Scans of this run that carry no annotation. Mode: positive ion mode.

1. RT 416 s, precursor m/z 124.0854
| m/z | rel. int. |
|---|---|
| 107.0826 | 4 |
| 124.0864 | 100 |

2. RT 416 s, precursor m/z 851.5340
| m/z | rel. int. |
|---|---|
| 87.0414 | 6 |
| 198.0836 | 7 |
| 299.2599 | 6 |
| 330.9293 | 6 |
| 539.3824 | 8 |
| 567.3130 | 6 |
| 805.3009 | 7 |
| 814.1154 | 6 |
| 847.6102 | 6 |
| 851.5311 | 100 |

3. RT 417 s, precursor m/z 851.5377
| m/z | rel. int. |
|---|---|
| 115.9610 | 8 |
| 214.1582 | 12 |
| 229.9067 | 9 |
| 299.2709 | 9 |
| 321.2122 | 8 |
| 592.3613 | 11 |
| 643.2119 | 8 |
| 805.5328 | 8 |
| 848.6053 | 12 |
| 851.5345 | 100 |

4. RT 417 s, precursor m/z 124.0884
| m/z | rel. int. |
|---|---|
| 123.0893 | 11 |
| 124.0397 | 14 |
| 124.0868 | 100 |

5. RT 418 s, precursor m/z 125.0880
| m/z | rel. int. |
|---|---|
| 108.0661 | 100 |

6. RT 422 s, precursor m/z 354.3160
| m/z | rel. int. |
|---|---|
| 77.0053 | 15 |
| 105.0686 | 11 |
| 124.0891 | 11 |
| 131.0910 | 24 |
| 313.2887 | 13 |
| 320.2180 | 12 |
| 331.3007 | 100 |
| 332.2918 | 19 |
| 349.3117 | 10 |
| 354.3155 | 27 |

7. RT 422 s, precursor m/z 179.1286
| m/z | rel. int. |
|---|---|
| 91.0419 | 31 |
| 91.0562 | 100 |
| 119.0515 | 77 |
| 179.1269 | 25 |

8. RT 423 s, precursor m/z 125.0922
| m/z | rel. int. |
|---|---|
| 83.0623 | 35 |
| 84.0444 | 100 |
| 96.0457 | 28 |

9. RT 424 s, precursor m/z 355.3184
| m/z | rel. int. |
|---|---|
| 77.0079 | 15 |
| 127.1445 | 8 |
| 131.0875 | 10 |
| 147.0822 | 21 |
| 272.2497 | 10 |
| 313.2948 | 12 |
| 329.8874 | 8 |
| 331.3058 | 100 |
| 332.3101 | 31 |
| 350.3265 | 11 |

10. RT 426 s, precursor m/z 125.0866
| m/z | rel. int. |
|---|---|
| 83.0593 | 85 |
| 84.0489 | 100 |

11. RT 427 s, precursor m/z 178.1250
| m/z | rel. int. |
|---|---|
| 91.0560 | 20 |
| 100.0502 | 14 |
| 119.0477 | 34 |
| 134.0950 | 8 |
| 137.0886 | 11 |
| 150.1005 | 11 |
| 178.1210 | 100 |

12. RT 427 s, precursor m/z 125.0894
| m/z | rel. int. |
|---|---|
| 84.0464 | 20 |
| 125.0872 | 100 |

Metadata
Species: Homo sapiens
Acquired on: maXis impact HD
Method: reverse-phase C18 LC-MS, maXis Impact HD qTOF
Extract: 90% ethanol-water
Material: stool (fecal swab)
Project: American Gut Phase 1 - Metabolomics
Accession: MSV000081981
